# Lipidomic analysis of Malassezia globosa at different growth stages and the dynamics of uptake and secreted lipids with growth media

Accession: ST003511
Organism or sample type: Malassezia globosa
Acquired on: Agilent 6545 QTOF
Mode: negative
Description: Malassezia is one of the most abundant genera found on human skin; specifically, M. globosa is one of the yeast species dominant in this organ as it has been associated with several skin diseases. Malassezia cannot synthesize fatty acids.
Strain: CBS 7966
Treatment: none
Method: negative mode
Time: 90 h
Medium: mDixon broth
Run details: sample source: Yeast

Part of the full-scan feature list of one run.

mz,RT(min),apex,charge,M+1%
174.024,7.09,1.3e3,-,-
221.024,7.10,9.9e2,-,-
218.015,7.10,8.5e2,-,-
143.901,7.12,1.5e3,-,-
139.007,7.12,1.0e3,-,-
515.323,7.13,1.6e3,1,50
232.013,7.14,1.6e3,-,-
177.016,7.15,8.5e2,-,-
249.022,7.16,1.5e3,-,-
231.013,7.17,1.1e3,-,-
488.313,7.18,1.5e3,-,-
136.863,7.22,1.6e3,-,-
217.035,7.23,1.2e3,-,-
275.019,7.23,9.1e2,-,-
207.010,7.25,1.0e3,-,-
244.028,7.26,8.7e2,-,-
486.314,7.27,1.8e3,-,-
514.326,7.29,1.3e3,-,-
119.025,7.30,9.4e2,-,-
297.049,7.31,1.0e3,-,-
281.250,7.31,1.8e3,-,-
132.923,7.31,1.6e3,-,-
165.041,7.31,1.4e3,-,-
969.007,7.31,9.3e2,-,-
343.248,7.32,1.1e3,-,-
313.218,7.32,1.1e3,-,-
435.296,7.32,1.3e3,-,-
473.286,7.32,1.2e3,-,-
465.306,7.32,1.0e3,-,-
303.200,7.32,9.5e2,-,-
395.264,7.33,1.8e3,-,-
489.279,7.33,1.7e3,1,36
669.496,7.33,1.7e3,1,51
353.202,7.33,1.6e3,-,-
668.497,7.33,1.3e3,-,-
104.021,7.33,1.3e3,-,-
401.234,7.33,1.3e3,-,-
431.245,7.33,1.3e3,-,-
793.713,7.33,1.2e3,1,77
442.304,7.33,1.0e3,-,-
407.265,7.33,9.1e2,-,-
400.240,7.33,8.8e2,-,-
693.474,7.33,8.5e2,-,-
471.276,7.33,8.5e2,-,-
219.029,7.33,8.3e2,-,-
641.483,7.34,1.8e3,1,46
381.249,7.34,1.8e3,-,-
256.268,7.34,1.7e3,-,-
473.309,7.34,1.4e3,-,-
442.250,7.34,1.3e3,-,-
481.334,7.34,1.3e3,-,-
429.268,7.34,1.1e3,-,-
667.536,7.34,1.1e3,1,46
239.096,7.34,1.1e3,-,-
431.259,7.34,1.1e3,-,-
449.311,7.34,1.1e3,-,-
341.233,7.34,1.1e3,-,-
425.260,7.34,1.0e3,-,-
457.264,7.34,9.9e2,-,-
327.236,7.34,9.3e2,-,-
405.267,7.34,8.5e2,-,-
369.245,7.34,8.3e2,-,-
389.253,7.34,1.7e3,-,-
596.479,7.34,1.6e3,-,-
139.007,7.34,1.5e3,-,-
443.301,7.34,1.5e3,-,-
275.170,7.34,1.4e3,-,-
355.159,7.34,1.3e3,-,-
301.219,7.34,1.2e3,-,-
372.247,7.34,1.1e3,-,-
236.107,7.34,9.0e2,-,-
418.325,7.34,8.7e2,-,-
301.240,7.35,1.8e3,-,-
410.329,7.35,1.2e3,1,39
665.463,7.35,1.2e3,-,-
565.380,7.35,1.1e3,-,-
459.296,7.35,1.0e3,-,-
533.457,7.35,9.2e2,-,-
396.268,7.35,9.0e2,-,-
225.009,7.35,8.7e2,-,-
469.287,7.35,8.4e2,-,-
299.027,7.36,1.5e3,-,-
255.263,7.38,1.1e3,-,-
415.323,7.38,1.1e3,-,-
168.836,7.39,1.2e3,-,-
416.251,7.39,1.1e3,-,-
246.027,7.40,1.2e3,-,-
219.028,7.41,1.5e3,-,-
128.999,7.41,1.2e3,-,-
161.005,7.41,1.1e3,-,-
247.023,7.42,9.7e2,-,-
186.007,7.42,1.4e3,-,-
129.021,7.42,1.3e3,-,-
230.015,7.43,1.0e3,-,-
116.929,7.43,8.3e2,-,-
175.021,7.44,1.2e3,-,-
232.013,7.44,1.2e3,-,-
113.003,7.44,1.4e3,-,-
541.448,7.44,8.4e2,-,-
233.009,7.45,1.9e3,-,-
